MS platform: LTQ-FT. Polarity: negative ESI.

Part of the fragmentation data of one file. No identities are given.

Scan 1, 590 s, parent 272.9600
pk 114.955 5.3;
pk 158.894 100.0;
pk 199.003 2.2;
pk 228.904 24.4

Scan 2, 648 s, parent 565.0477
pk 211.057 3.4;
pk 241.027 1.0;
pk 323.071 100.0;
pk 385.095 2.2;
pk 403.105 2.4

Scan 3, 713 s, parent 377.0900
pk 179.049 1.5;
pk 215.110 8.1;
pk 341.127 100.0

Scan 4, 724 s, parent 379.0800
pk 198.978 1.0;
pk 217.020 8.7;
pk 341.157 100.0;
pk 343.247 7.9

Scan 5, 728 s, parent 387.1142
pk 341.138 100.0

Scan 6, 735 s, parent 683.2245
pk 341.106 100.0

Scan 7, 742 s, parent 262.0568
pk 95.995 22.8;
pk 128.037 10.0;
pk 138.034 4.4;
pk 139.971 1.8;
pk 142.027 40.6;
pk 156.140 2.9;
pk 157.978 94.6;
pk 172.023 6.6;
pk 188.015 2.5;
pk 199.975 13.2;
pk 201.982 100.0;
pk 218.011 22.7;
pk 219.047 6.9;
pk 244.048 3.1

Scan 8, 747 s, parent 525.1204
pk 158.083 4.0;
pk 202.074 7.5;
pk 217.992 2.6;
pk 262.089 100.0;
pk 465.060 5.6

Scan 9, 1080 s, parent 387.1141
pk 341.146 100.0

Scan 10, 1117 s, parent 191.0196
pk 86.996 1.1;
pk 110.910 100.0;
pk 129.010 2.8;
pk 172.888 18.2

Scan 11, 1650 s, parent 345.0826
pk 137.009 4.8;
pk 299.095 100.0;
pk 330.091 3.1

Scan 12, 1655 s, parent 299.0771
pk 92.962 4.2;
pk 136.920 100.0;
pk 179.043 1.8;
pk 284.048 1.5

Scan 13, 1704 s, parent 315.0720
pk 108.022 7.5;
pk 108.945 9.1;
pk 151.047 6.1;
pk 151.968 37.3;
pk 152.932 100.0;
pk 163.056 11.3;
pk 165.015 14.5;
pk 177.022 2.3;
pk 179.130 3.4;
pk 180.991 2.9;
pk 193.175 1.6;
pk 195.056 3.9;
pk 206.999 4.4;
pk 225.023 9.1

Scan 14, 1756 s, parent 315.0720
pk 107.879 6.2;
pk 108.874 7.8;
pk 151.063 5.8;
pk 151.934 35.6;
pk 152.954 100.0;
pk 163.058 9.2;
pk 165.032 14.6;
pk 177.002 2.0;
pk 179.029 3.3;
pk 181.090 2.5;
pk 195.033 3.7;
pk 207.059 3.6;
pk 225.045 11.2;
pk 237.092 2.0

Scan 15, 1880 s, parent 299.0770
pk 93.000 2.6;
pk 112.958 2.8;
pk 118.872 1.0;
pk 137.003 95.2;
pk 151.014 8.3;
pk 179.043 79.6;
pk 209.114 22.4;
pk 239.026 100.0

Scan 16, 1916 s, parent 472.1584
pk 300.158 43.5;
pk 343.171 22.8;
pk 360.370 1.4;
pk 385.274 7.3;
pk 386.235 3.0;
pk 404.246 100.0;
pk 411.249 10.4;
pk 428.432 2.0;
pk 429.239 15.4;
pk 454.129 22.1

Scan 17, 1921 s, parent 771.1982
pk 369.150 5.5;
pk 399.194 4.4;
pk 429.250 1.7;
pk 471.084 3.3;
pk 489.179 31.7;
pk 519.220 9.6;
pk 531.248 5.8;
pk 561.177 5.1;
pk 591.232 5.3;
pk 609.214 100.0;
pk 651.260 89.7;
pk 681.228 12.2;
pk 693.287 1.3;
pk 753.226 4.4

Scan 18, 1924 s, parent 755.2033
pk 353.216 5.7;
pk 383.141 6.0;
pk 473.158 35.2;
pk 485.370 3.4;
pk 503.283 15.2;
pk 515.191 29.8;
pk 545.199 12.9;
pk 557.188 2.4;
pk 575.254 7.4;
pk 593.288 64.3;
pk 617.233 3.1;
pk 635.204 100.0;
pk 665.256 18.7;
pk 737.192 10.4

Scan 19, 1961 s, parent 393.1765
pk 347.184 100.0

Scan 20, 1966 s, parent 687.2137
pk 343.192 100.0;
pk 518.982 1.6

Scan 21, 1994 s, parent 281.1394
pk 123.091 6.0;
pk 171.066 10.2;
pk 189.132 3.3;
pk 201.033 3.9;
pk 207.120 6.3;
pk 219.030 11.6;
pk 237.100 100.0

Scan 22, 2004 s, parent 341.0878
pk 134.988 7.5;
pk 160.982 32.7;
pk 178.985 100.0;
pk 203.038 8.2;
pk 221.134 1.4;
pk 251.059 2.4;
pk 281.053 3.5

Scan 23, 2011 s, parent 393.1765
pk 347.232 100.0

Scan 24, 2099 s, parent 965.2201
pk 369.145 1.1;
pk 399.304 1.2;
pk 489.253 5.0;
pk 519.211 1.2;
pk 609.220 100.0

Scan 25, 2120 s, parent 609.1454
pk 369.214 12.5;
pk 399.170 15.6;
pk 429.238 5.3;
pk 459.162 1.2;
pk 471.257 5.6;
pk 489.162 100.0;
pk 501.277 2.3;
pk 519.169 24.4;
pk 531.213 2.3;
pk 555.206 1.2;
pk 561.271 1.4;
pk 573.216 1.1;
pk 591.268 7.4

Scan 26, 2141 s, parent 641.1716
pk 239.080 6.1;
pk 329.108 6.1;
pk 401.116 23.4;
pk 402.061 59.9;
pk 431.298 22.3;
pk 432.270 40.0;
pk 450.331 7.7;
pk 462.184 19.5;
pk 504.233 20.8;
pk 521.180 17.8;
pk 522.122 100.0;
pk 534.164 17.4;
pk 552.166 11.8;
pk 624.245 29.2

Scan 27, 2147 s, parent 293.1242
pk 85.064 1.7;
pk 88.901 3.7;
pk 100.995 4.8;
pk 112.941 6.9;
pk 119.006 6.0;
pk 126.976 1.9;
pk 131.026 100.0;
pk 142.990 3.1;
pk 173.066 9.4;
pk 178.925 1.5;
pk 185.127 1.2

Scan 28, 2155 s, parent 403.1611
pk 197.145 14.2;
pk 241.076 100.0;
pk 283.114 1.4;
pk 343.186 2.2;
pk 385.125 1.4

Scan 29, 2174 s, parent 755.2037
pk 353.120 79.9;
pk 383.116 11.8;
pk 395.217 24.1;
pk 437.163 8.0;
pk 455.209 15.7;
pk 473.159 100.0;
pk 515.151 42.8;
pk 557.185 22.3;
pk 575.218 50.2;
pk 593.205 6.1;
pk 635.185 63.9;
pk 665.157 26.0;
pk 677.274 8.2;
pk 737.272 23.1

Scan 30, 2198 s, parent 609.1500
pk 327.128 15.7;
pk 357.201 7.7;
pk 369.225 6.1;
pk 399.169 10.2;
pk 429.294 4.6;
pk 447.153 51.9;
pk 471.244 2.1;
pk 489.156 100.0;
pk 501.243 1.8;
pk 519.157 29.2;
pk 531.257 2.6;
pk 547.299 1.5;
pk 555.163 1.5;
pk 591.263 7.4
